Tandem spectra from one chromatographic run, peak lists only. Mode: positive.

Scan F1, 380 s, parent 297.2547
'95.0855': 14
'109.1019': 12
'121.0663': 9
'123.1172': 30
'127.1133': 14
'135.1201': 8
'136.1180': 8
'137.1324': 8
'145.1076': 10
'149.1357': 12
'151.1064': 8
'151.1471': 16
'153.1304': 16
'163.1454': 10
'165.0923': 8
'165.1666': 8
'169.1210': 39
'173.1317': 11
'175.1106': 8
'177.1714': 8
'181.1219': 14
'182.1278': 8
'193.1565': 20
'194.2024': 9
'195.1372': 8
'198.1482': 8
'201.1851': 8
'209.0062': 9
'239.2371': 31
'247.1693': 8
'251.2362': 22
'257.2479': 100
'258.2462': 20
'275.2589': 40
'279.2314': 45
'286.2320': 9

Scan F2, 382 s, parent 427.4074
'324.3260': 100
'325.3299': 21
'326.3334': 3

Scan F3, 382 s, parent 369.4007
'120.0425': 14
'121.0641': 22
'147.0429': 14
'193.1979': 13
'227.1277': 14
'229.1257': 14
'271.8690': 14
'285.2775': 14
'324.3259': 100
'325.3296': 30
'327.2028': 24
'332.2597': 15
'345.2030': 26
'346.2088': 22
'365.7600': 12
'367.1321': 21
'367.3651': 12

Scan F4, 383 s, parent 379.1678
'180.0943': 100
'247.1692': 77
'302.0866': 77
'303.1968': 73
'317.2096': 73
'377.2289': 77

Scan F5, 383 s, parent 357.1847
'105.0323': 21
'133.9969': 6
'135.0784': 6
'163.0757': 100
'164.0793': 11
'173.1403': 8
'177.0910': 36
'178.0948': 6
'221.1165': 6
'282.1563': 6
'319.1779': 7
'319.2596': 8
'338.0579': 7
'338.3440': 13
'339.1407': 6
'339.3417': 4
'355.2336': 5
'355.2755': 9

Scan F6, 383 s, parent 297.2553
'92.0696': 4
'95.0847': 9
'110.1040': 4
'121.1010': 6
'123.1158': 18
'135.1187': 8
'137.1311': 5
'141.1286': 9
'147.1100': 4
'169.1587': 49
'173.1167': 4
'177.1289': 6
'179.1802': 4
'181.1202': 4
'183.1375': 100
'184.1424': 12
'191.1775': 4
'219.2137': 6
'221.1933': 4
'233.2193': 10
'233.2428': 7
'239.2368': 10
'251.2379': 63
'252.2390': 12
'257.2470': 54
'258.2503': 12
'259.2448': 6
'261.2175': 5
'264.1939': 4
'275.2594': 16
'276.1439': 4
'276.2707': 7
'277.2229': 5
'279.2303': 14
'280.2376': 7
'286.2385': 4

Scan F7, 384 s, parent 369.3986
'97.0671': 12
'106.0858': 11
'133.0847': 11
'144.9960': 11
'165.1228': 14
'169.0910': 11
'194.0859': 13
'216.1834': 12
'227.1268': 21
'267.2598': 12
'297.1343': 12
'324.3258': 100
'325.3294': 20
'327.2034': 16
'345.1944': 9
'366.1428': 13
'367.1396': 32
'367.2556': 10
'367.3654': 9

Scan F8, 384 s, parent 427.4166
'155.0964': 6
'161.9245': 5
'177.1686': 5
'191.0813': 6
'193.9198': 7
'219.1401': 6
'234.1181': 6
'249.9085': 6
'263.0318': 6
'285.1799': 5
'310.3106': 6
'317.2874': 7
'324.3249': 100
'325.3250': 23
'326.3347': 5
'346.3030': 6
'389.3118': 5
'398.6546': 7
'408.1510': 5
'411.3640': 4
'416.2149': 7
'424.8419': 6
'425.3174': 5
'425.3584': 6

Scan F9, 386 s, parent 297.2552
'95.0862': 14
'97.1024': 8
'105.0681': 13
'106.0674': 8
'109.1005': 14
'111.0784': 12
'113.0969': 16
'121.1014': 8
'123.1156': 38
'135.1165': 31
'137.0939': 8
'150.1377': 9
'151.1492': 28
'153.0898': 13
'153.1281': 60
'154.1326': 12
'161.0957': 18
'173.1386': 9
'179.1803': 11
'181.1532': 11
'183.1369': 8
'219.2093': 10
'233.2257': 28
'234.2307': 9
'239.2365': 10
'243.2091': 9
'244.2148': 17
'251.2370': 23
'257.2462': 46
'258.2492': 28
'261.2182': 20
'262.2227': 17
'275.2607': 24
'276.2629': 9
'279.2320': 100
'280.2363': 21

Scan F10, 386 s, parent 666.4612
'91.0500': 9
'103.0768': 12
'105.0665': 10
'125.0023': 9
'165.0920': 7
'184.0724': 100
'185.0723': 17
'186.0829': 11
'191.1061': 10
'197.2285': 9
'201.1089': 11
'209.9471': 9
'227.1377': 9
'249.2553': 10
'251.0319': 11
'274.1751': 11
'277.1856': 10
'309.1770': 10
'309.2364': 10
'357.1758': 9
'365.1343': 23
'366.1478': 17
'455.2200': 10
'456.2301': 9
'532.2368': 9
'586.2286': 9
'611.4431': 6
'625.3463': 9
'627.9542': 12
'629.3733': 7
'631.3997': 7
'659.4479': 9
'659.9586': 11
'663.4675': 11
'663.9351': 10
'664.5275': 9

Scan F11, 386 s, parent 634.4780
'94.0451': 17
'103.0748': 19
'105.0359': 17
'118.0770': 21
'119.0490': 36
'121.0619': 30
'126.0696': 17
'133.0893': 17
'150.1377': 17
'151.0819': 21
'176.1143': 17
'178.1158': 17
'221.1323': 18
'227.1276': 19
'230.1530': 17
'253.1356': 17
'273.2409': 17
'283.1089': 17
'286.1545': 17
'305.8613': 21
'314.1892': 17
'318.2656': 18
'321.1772': 31
'337.1092': 37
'338.1126': 43
'339.1585': 39
'341.1648': 18
'369.1938': 17
'376.2409': 22
'412.2253': 20
'462.2119': 19
'489.8450': 17
'579.6379': 19
'600.3970': 20
'617.4259': 100
'618.4297': 23

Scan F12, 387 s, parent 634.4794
'106.0736': 17
'108.0443': 17
'109.0655': 21
'120.0948': 21
'126.0629': 17
'133.0859': 17
'139.0751': 17
'147.0791': 17
'156.0711': 18
'158.1045': 18
'199.1289': 21
'221.1402': 31
'224.1810': 21
'247.2030': 18
'248.2112': 21
'261.1812': 25
'275.2032': 20
'283.1235': 28
'317.1884': 20
'319.2227': 23
'335.2505': 19
'336.2617': 19
'337.0955': 38
'339.1569': 100
'343.2539': 19
'365.1329': 18
'385.2333': 20
'449.3050': 18
'457.2798': 21
'479.3979': 20
'534.3076': 18
'573.4012': 25
'617.4216': 85
'618.4359': 60
'619.4317': 20
'624.9637': 23

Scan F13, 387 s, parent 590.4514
'119.0512': 16
'119.0816': 16
'127.1434': 19
'133.0871': 41
'141.1129': 16
'152.9794': 15
'177.1099': 43
'216.1368': 15
'221.1502': 18
'226.0275': 15
'233.1792': 16
'247.2038': 12
'255.1374': 17
'271.2793': 21
'291.2343': 18
'299.0534': 16
'309.1961': 19
'319.1779': 15
'327.1947': 16
'335.2521': 14
'421.2396': 18
'423.2578': 16
'435.2773': 16
'447.2536': 12
'449.2628': 19
'462.3573': 19
'464.2702': 15
'510.1743': 15
'525.4109': 19
'529.3727': 22
'533.4026': 16
'573.3993': 100
'574.3996': 68
'575.4208': 12
'581.9475': 16
'587.3509': 15

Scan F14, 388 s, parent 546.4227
'89.0614': 8
'103.0546': 8
'127.1479': 8
'133.0863': 32
'135.0762': 7
'145.1007': 14
'158.9781': 9
'159.0684': 7
'175.1211': 10
'177.1121': 32
'178.0855': 8
'203.1583': 7
'207.1049': 8
'209.1184': 12
'211.1242': 8
'221.1397': 11
'245.1400': 8
'247.2057': 18
'265.1725': 9
'281.2487': 9
'291.2317': 20
'293.7548': 8
'335.2582': 29
'359.2945': 8
'385.7408': 9
'403.2325': 21
'404.2348': 23
'423.3058': 13
'452.7039': 9
'485.3510': 18
'507.3690': 8
'526.9855': 9
'529.3736': 100
'530.3795': 43
'531.3756': 11
'537.4049': 8

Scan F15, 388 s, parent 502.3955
'107.0834': 10
'127.1457': 8
'128.1475': 10
'131.0627': 9
'131.0832': 9
'133.0866': 14
'135.0769': 12
'135.1146': 9
'163.0727': 8
'165.0897': 11
'177.1137': 21
'187.0737': 9
'191.1474': 8
'193.0957': 9
'227.1348': 10
'235.1354': 10
'253.2545': 8
'271.1546': 9
'273.2312': 9
'291.2316': 19
'292.2472': 10
'315.1831': 12
'359.2043': 69
'360.2135': 21
'361.2039': 13
'372.0454': 10
'379.3033': 8
'441.3148': 12
'485.3485': 100
'486.3468': 36
'487.3476': 24
'490.4129': 10
'491.8052': 11
'492.8964': 16
'497.8731': 9
'500.3782': 13

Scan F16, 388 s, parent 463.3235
'97.0123': 22
'107.0781': 22
'108.0505': 25
'115.0740': 24
'133.0848': 35
'175.0974': 25
'177.1105': 21
'187.0656': 29
'211.1213': 21
'221.1225': 23
'284.1335': 24
'293.2303': 26
'295.1536': 23
'299.0775': 26
'362.1151': 25
'363.3138': 33
'364.3098': 21
'365.3151': 19
'377.1917': 18
'379.9988': 22
'385.2912': 100
'386.2960': 33
'401.1657': 18
'403.4406': 21
'418.2091': 22
'431.8661': 22
'441.1498': 21
'442.1944': 23
'443.3156': 33
'460.3415': 19
'461.2994': 22
'461.7633': 21

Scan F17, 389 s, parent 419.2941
'105.0340': 12
'106.9600': 15
'126.9462': 15
'141.1106': 16
'163.0766': 100
'164.0757': 23
'171.1110': 14
'177.1079': 15
'185.0804': 15
'237.1824': 14
'246.1139': 15
'272.1523': 11
'278.2161': 14
'339.1498': 10
'374.2999': 13
'417.2932': 12

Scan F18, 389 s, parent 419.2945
'105.0332': 28
'129.0945': 10
'133.0893': 8
'140.1156': 10
'144.0948': 8
'157.1251': 9
'163.0748': 100
'164.0776': 22
'165.0850': 7
'166.0848': 10
'209.0607': 9
'221.1089': 18
'222.1198': 11
'223.1670': 9
'245.2269': 10
'254.2140': 8
'265.7052': 9
'275.2394': 8
'299.1667': 9
'335.1780': 8
'353.1927': 9
'374.3085': 6
'399.3655': 10
'416.3817': 8
'417.3334': 6

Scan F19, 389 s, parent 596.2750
'105.0333': 68
'133.0847': 6
'142.0639': 5
'146.1065': 6
'149.0592': 45
'157.0985': 6
'163.0745': 100
'164.0787': 13
'190.1179': 7
'193.0853': 39
'203.0505': 6
'214.0518': 6
'215.0886': 7
'221.1192': 11
'222.1243': 9
'260.1731': 6
'276.1571': 6
'290.1571': 6
'309.2065': 10
'319.2204': 9
'341.1010': 21
'342.1010': 8
'343.1053': 11
'399.1452': 9
'400.1367': 7
'413.1542': 6
'494.8033': 6
'560.3340': 6
'578.3914': 6
'579.2282': 8
'587.4262': 9
'589.3954': 8
'590.3970': 6
'593.8589': 6
'594.4841': 7
'596.2726': 10

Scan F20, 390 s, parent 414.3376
'107.0546': 6
'109.0655': 5
'117.0165': 5
'119.0837': 9
'122.0680': 7
'133.0849': 6
'163.0758': 8
'165.0887': 12
'171.0043': 5
'177.1169': 10
'178.1173': 5
'183.0961': 5
'185.0776': 6
'185.1452': 5
'197.1922': 6
'209.1163': 5
'213.1627': 5
'225.0212': 5
'226.1111': 6
'227.1243': 6
'229.0354': 7
'243.9012': 5
'248.2393': 5
'249.2207': 5
'253.1405': 5
'262.2264': 6
'271.1539': 100
'272.0919': 5
'272.1575': 27
'273.1620': 11
'280.1527': 5
'293.2097': 5
'312.7143': 5
'392.2104': 5
'397.2953': 23
'412.3029': 5

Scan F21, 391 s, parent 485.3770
'95.0484': 10
'97.0965': 10
'101.0622': 10
'133.0868': 24
'137.1381': 10
'167.1756': 10
'177.1131': 24
'202.9627': 10
'239.1521': 9
'243.1503': 10
'244.1589': 8
'257.2439': 14
'287.1778': 10
'292.2335': 9
'298.1806': 10
'371.2212': 10
'395.2248': 23
'399.7471': 10
'403.8399': 9
'407.3462': 18
'408.3371': 12
'419.6821': 9
'423.9123': 9
'431.3290': 10
'445.2297': 13
'465.6719': 9
'476.8426': 100
'477.3478': 32
'478.3362': 16
'479.3229': 37
'480.3177': 9
'482.3979': 14
'483.3043': 9
'483.8486': 22

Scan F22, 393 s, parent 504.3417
'130.9989': 7
'131.0740': 7
'133.0837': 8
'148.1177': 7
'151.9899': 7
'155.0989': 9
'169.1944': 8
'177.0469': 9
'189.0175': 9
'209.1182': 7
'213.2186': 6
'220.1449': 9
'221.1417': 10
'223.0898': 7
'245.1396': 8
'262.2360': 7
'270.9354': 7
'280.9753': 8
'300.1269': 8
'302.2904': 8
'305.1524': 8
'314.2350': 7
'363.3064': 8
'371.2327': 8
'407.3358': 100
'408.3428': 17
'409.3486': 6
'416.2556': 8
'424.3647': 40
'425.3751': 8
'429.3263': 6
'462.2032': 7
'469.4034': 8
'472.2982': 8
'478.7972': 8
'495.0952': 7

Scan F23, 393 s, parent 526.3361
'98.9819': 13
'106.0486': 26
'107.0525': 5
'108.0505': 5
'133.0893': 7
'135.1177': 5
'155.0088': 7
'165.0845': 6
'175.0158': 6
'177.1103': 5
'177.1633': 6
'186.0157': 6
'221.1389': 8
'225.1465': 8
'239.1521': 5
'245.1341': 5
'260.0548': 10
'287.2047': 6
'327.1924': 11
'337.0824': 6
'338.2734': 8
'339.2917': 11
'341.3036': 100
'342.3098': 33
'354.3002': 11
'421.2707': 43
'446.2837': 7
'494.3213': 6
'508.3049': 32
'508.3859': 9
'509.3043': 7
'509.4000': 26
'510.3177': 9
'510.4084': 11
'511.3273': 6
'523.3589': 7

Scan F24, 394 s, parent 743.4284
'107.0844': 3
'125.0976': 6
'126.0995': 6
'133.0824': 5
'210.1459': 5
'227.1241': 4
'228.1285': 5
'245.1416': 9
'255.1690': 5
'275.0712': 4
'293.2029': 4
'313.2642': 3
'314.2697': 4
'321.2438': 8
'337.1057': 4
'409.7786': 5
'411.2328': 4
'423.2248': 5
'428.1629': 4
'469.1621': 5
'470.1402': 5
'483.3673': 100
'484.3747': 28
'485.3766': 11
'486.3835': 5
'487.2433': 4
'514.9723': 4
'523.3571': 3
'611.3355': 4
'709.4723': 4
'725.3982': 8
'729.5696': 5
'740.4546': 4
'740.5103': 4
'743.4232': 4

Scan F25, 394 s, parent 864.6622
'133.0893': 51
'141.0916': 56
'146.9874': 46
'161.1387': 46
'189.1487': 46
'199.1092': 56
'205.1723': 66
'245.1353': 51
'271.1416': 46
'284.3254': 49
'291.9106': 51
'301.2725': 100
'328.1338': 49
'341.3091': 54
'359.1699': 54
'379.2006': 56
'412.3019': 49
'417.3027': 54
'435.3311': 59
'478.2187': 46
'492.3121': 49
'531.2601': 61
'532.2542': 44
'543.2090': 49
'555.3002': 49
'577.2517': 54
'611.2847': 37
'725.3304': 49
'737.7736': 49
'847.3799': 49
'847.6008': 32
'862.4557': 41

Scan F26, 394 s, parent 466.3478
'121.1012': 25
'123.0342': 23
'125.0603': 25
'127.9967': 22
'133.0618': 26
'133.0845': 22
'180.1876': 22
'188.1029': 28
'201.1511': 25
'237.1792': 29
'250.1380': 28
'265.1675': 23
'283.1813': 24
'285.1363': 23
'294.3169': 63
'312.3394': 38
'319.2808': 23
'334.9286': 23
'362.2227': 17
'377.1746': 22
'401.1744': 15
'423.2885': 37
'425.2764': 29
'437.1596': 23
'444.9494': 22
'448.3204': 57
'449.3258': 22
'451.3468': 36
'461.7716': 24
'461.8442': 24
'463.3049': 100
'464.3044': 39

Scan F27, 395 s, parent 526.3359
'98.9823': 9
'106.0500': 12
'133.0873': 11
'177.0866': 6
'209.1153': 6
'223.1462': 6
'227.1263': 11
'242.0460': 13
'243.1596': 6
'244.1185': 6
'245.0669': 6
'245.1392': 17
'260.0449': 6
'267.2756': 6
'327.1979': 20
'334.1431': 7
'337.2699': 8
'339.2918': 17
'341.3060': 100
'342.3032': 25
'352.2965': 7
'354.3035': 8
'360.1955': 6
'395.2520': 6
'421.2719': 37
'452.1455': 6
'484.2506': 7
'494.8210': 8
'507.3695': 14
'508.3052': 23
'509.3104': 10
'509.4086': 20
'509.5007': 6
'510.4133': 10
'517.3527': 6
'524.3221': 10

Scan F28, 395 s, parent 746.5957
'89.0576': 11
'97.1010': 12
'108.0897': 10
'119.0946': 17
'125.0955': 10
'130.1084': 10
'133.0847': 9
'134.0498': 9
'139.0773': 10
'152.0512': 10
'171.1161': 11
'181.0025': 10
'189.1077': 10
'212.0148': 11
'221.1279': 8
'235.1139': 10
'271.2824': 11
'302.1487': 11
'315.2906': 9
'320.1340': 13
'413.2270': 10
'461.3274': 10
'479.2671': 9
'483.3676': 100
'484.3701': 32
'485.3682': 22
'486.3889': 9
'535.3326': 11
'597.4448': 9
'694.4653': 10
'713.4496': 10
'715.2563': 10
'729.5395': 19
'730.5411': 12
'742.9779': 9
'744.5623': 14

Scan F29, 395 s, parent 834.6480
'141.0704': 73
'179.1297': 58
'189.0202': 76
'227.2336': 58
'256.1418': 58
'264.9474': 67
'286.0973': 64
'309.1874': 79
'365.1342': 49
'371.1614': 55
'377.1901': 61
'410.2980': 58
'439.1933': 61
'465.4016': 58
'488.2577': 73
'508.4287': 67
'543.9584': 52
'737.4929': 58
'781.4282': 82
'787.4999': 64
'799.3330': 64
'817.4726': 58
'817.5863': 70
'818.6046': 82
'819.6057': 100
'820.5919': 42
'832.5977': 42

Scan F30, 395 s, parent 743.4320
'91.0500': 16
'97.1023': 17
'117.1068': 15
'133.0796': 17
'202.1280': 16
'220.0682': 15
'221.1401': 15
'227.1227': 16
'239.1214': 15
'313.2706': 28
'322.9718': 15
'337.1080': 15
'418.3594': 15
'427.1529': 38
'428.1700': 29
'461.2591': 16
'483.3676': 100
'484.3696': 50
'485.4030': 13
'487.3794': 15
'493.2125': 19
'501.2946': 19
'591.4388': 15
'606.8802': 17
'696.7410': 18
'723.4202': 16
'729.5366': 35
'739.4217': 15
'739.5074': 50
'740.5248': 13
'741.5029': 14

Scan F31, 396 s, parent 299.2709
'97.1002': 8
'109.1017': 10
'111.0784': 7
'113.0971': 7
'121.1013': 10
'123.1174': 12
'124.0796': 6
'125.1317': 7
'127.1523': 7
'139.1115': 8
'149.0968': 8
'153.1269': 6
'159.1360': 6
'163.1514': 7
'169.1194': 7
'176.9649': 7
'177.1593': 9
'191.1803': 7
'197.1894': 8
'233.9326': 7
'235.2339': 7
'239.2375': 18
'242.2490': 7
'245.2282': 15
'251.9967': 7
'253.2509': 10
'257.2471': 100
'257.3112': 8
'258.2516': 20
'263.2429': 8
'275.2569': 28
'276.2199': 8
'279.2246': 11
'281.0519': 7
'281.2488': 14
'292.0839': 7

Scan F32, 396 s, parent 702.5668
'109.0302': 30
'121.1013': 29
'125.0626': 28
'125.1315': 25
'133.0847': 23
'163.0701': 24
'175.0921': 36
'201.1427': 24
'227.2366': 47
'265.1692': 47
'268.2716': 24
'307.9790': 29
'315.2806': 16
'323.8442': 33
'331.9697': 25
'337.1084': 23
'365.1389': 41
'383.1638': 23
'390.3109': 27
'415.2462': 24
'445.2305': 24
'471.3092': 27
'503.3078': 29
'559.3509': 27
'599.4486': 24
'608.0807': 24
'630.4826': 24
'637.2651': 23
'644.4826': 24
'665.4786': 18
'667.3825': 23
'685.5096': 100
'686.5156': 48
'699.4236': 23
'700.4044': 17
'700.6404': 24

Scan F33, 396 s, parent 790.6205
'131.0695': 58
'155.0989': 66
'177.1157': 89
'261.1521': 53
'274.1487': 50
'283.1523': 53
'319.2240': 53
'334.1031': 53
'337.1116': 55
'349.2098': 50
'427.1440': 50
'449.3132': 53
'511.3423': 50
'522.2664': 66
'565.2770': 66
'583.3493': 34
'597.3378': 53
'652.3245': 53
'674.3061': 50
'677.9662': 61
'737.4929': 53
'773.5618': 100
'774.5539': 50
'787.3798': 55
'787.4844': 63
'788.5681': 55

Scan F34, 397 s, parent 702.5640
'133.0864': 69
'161.1160': 57
'177.1263': 39
'178.1252': 39
'192.9492': 39
'212.1653': 39
'249.1171': 39
'255.2262': 45
'265.1610': 45
'266.2791': 39
'279.2350': 43
'293.2063': 47
'293.2301': 59
'324.3704': 53
'337.1043': 43
'350.1689': 45
'359.0644': 41
'365.1381': 86
'390.3148': 43
'411.2248': 43
'430.2025': 45
'451.3637': 51
'519.3398': 55
'528.3907': 43
'596.7402': 45
'603.2953': 45
'619.3151': 59
'669.5852': 51
'684.4109': 41
'685.5084': 100
'686.4970': 80
'687.3945': 47
'687.5179': 55
'692.7792': 55
'692.9257': 45
'700.9957': 43

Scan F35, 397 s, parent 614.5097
'145.0175': 11
'161.1134': 13
'172.1189': 10
'173.1476': 12
'177.1117': 10
'189.0389': 10
'197.9886': 12
'221.1371': 11
'234.1820': 10
'239.1460': 11
'271.2652': 11
'299.9375': 11
'315.2860': 28
'316.2930': 12
'337.1043': 17
'337.2759': 13
'338.1198': 11
'354.2172': 10
'359.3131': 11
'361.3170': 12
'367.2633': 11
'371.2317': 13
'382.3495': 14
'415.2534': 35
'416.3732': 10
'427.3618': 10
'449.7432': 12
'472.7043': 11
'505.3088': 11
'539.2544': 13
'541.3386': 14
'595.8955': 14
'597.4579': 100
'597.5153': 12
'598.4633': 36
'612.4650': 18

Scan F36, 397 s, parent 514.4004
'117.0896': 13
'133.0845': 27
'201.0074': 13
'213.2265': 15
'291.2045': 17
'301.2784': 13
'364.1456': 14
'365.1821': 14
'376.2562': 13
'377.2028': 13
'415.2577': 18
'416.2623': 14
'417.2377': 17
'417.7415': 14
'419.2219': 13
'425.2406': 17
'477.3365': 14
'495.3822': 21
'496.3936': 16
'497.3424': 14
'505.8657': 68
'506.3666': 41
'506.8605': 19
'507.3757': 13
'508.3344': 35
'509.2269': 16
'509.3379': 15
'510.9107': 17
'511.2299': 13
'511.3492': 14
'511.3975': 20
'512.4183': 100

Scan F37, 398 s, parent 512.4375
'98.9823': 6
'111.1140': 10
'117.0882': 10
'133.0853': 41
'177.1113': 15
'183.2113': 8
'210.8930': 7
'213.2173': 10
'214.2235': 6
'221.1387': 21
'225.1136': 6
'232.1312': 8
'238.2245': 6
'257.2466': 19
'265.1661': 14
'283.1735': 10
'298.7336': 6
'301.2716': 11
'309.2433': 6
'315.2894': 7
'327.2018': 33
'335.2525': 7
'353.2207': 7
'354.2210': 7
'363.3039': 7
'406.2431': 16
'414.7650': 25
'495.3891': 100
'496.3933': 54
'497.3432': 7
'497.4033': 14
'502.2654': 6
'505.8596': 13
'506.8474': 6
'509.4046': 9
'510.3869': 10

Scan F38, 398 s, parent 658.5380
'111.1203': 25
'133.0836': 24
'139.0773': 28
'142.1682': 33
'149.0119': 23
'155.9891': 24
'161.0554': 25
'177.1080': 23
'184.0754': 23
'188.0157': 27
'191.0868': 23
'197.1391': 24
'215.0274': 25
'219.1460': 27
'247.0941': 28
'252.0440': 27
'265.1610': 41
'265.1837': 23
'337.1038': 27
'373.9113': 30
'401.2669': 27
'441.2623': 33
'457.8707': 24
'459.2850': 40
'497.3051': 36
'512.2778': 27
'543.4019': 29
'561.3981': 41
'562.4067': 65
'612.9686': 24
'641.4856': 100
'642.4913': 87
'643.4920': 36
'656.4771': 30
'656.5511': 27
'656.9711': 25

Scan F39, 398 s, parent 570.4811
'117.9604': 10
'121.0334': 14
'132.9907': 10
'133.0854': 20
'177.1106': 21
'182.9981': 10
'199.0587': 10
'206.1503': 11
'227.1257': 10
'227.2066': 11
'250.9279': 10
'261.1091': 11
'271.2636': 19
'272.2788': 14
'283.1724': 10
'283.2895': 10
'307.2746': 11
'310.3526': 11
'311.2008': 12
'313.2771': 10
'315.2855': 17
'324.2093': 10
'340.7095': 13
'371.2293': 29
'397.2110': 10
'452.2258': 11
'460.7639': 10
'470.2566': 10
'528.4890': 10
'535.3924': 12
'538.3401': 10
'553.4271': 100
'554.4312': 40
'555.3935': 11
'555.4335': 14
'567.4203': 16

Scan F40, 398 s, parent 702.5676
'105.0379': 38
'107.0813': 30
'123.1181': 46
'163.0726': 32
'181.2005': 33
'183.2122': 37
'197.1168': 35
'221.1431': 65
'262.0963': 30
'273.2705': 33
'279.9398': 30
'285.2135': 37
'301.1024': 30
'309.1886': 32
'315.2919': 32
'326.3392': 38
'329.2332': 33
'343.1469': 33
'365.1348': 60
'381.2747': 30
'412.3625': 30
'460.3372': 37
'503.3116': 44
'504.3236': 29
'515.9067': 35
'517.3392': 33
'544.4053': 33
'573.2986': 38
'624.7646': 40
'640.4460': 30
'651.4413': 30
'685.5120': 100
'686.5096': 46
'687.5186': 30
'699.4463': 57
'700.4141': 29

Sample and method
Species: Homo sapiens
Acquired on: maXis
Material: skin swab
Data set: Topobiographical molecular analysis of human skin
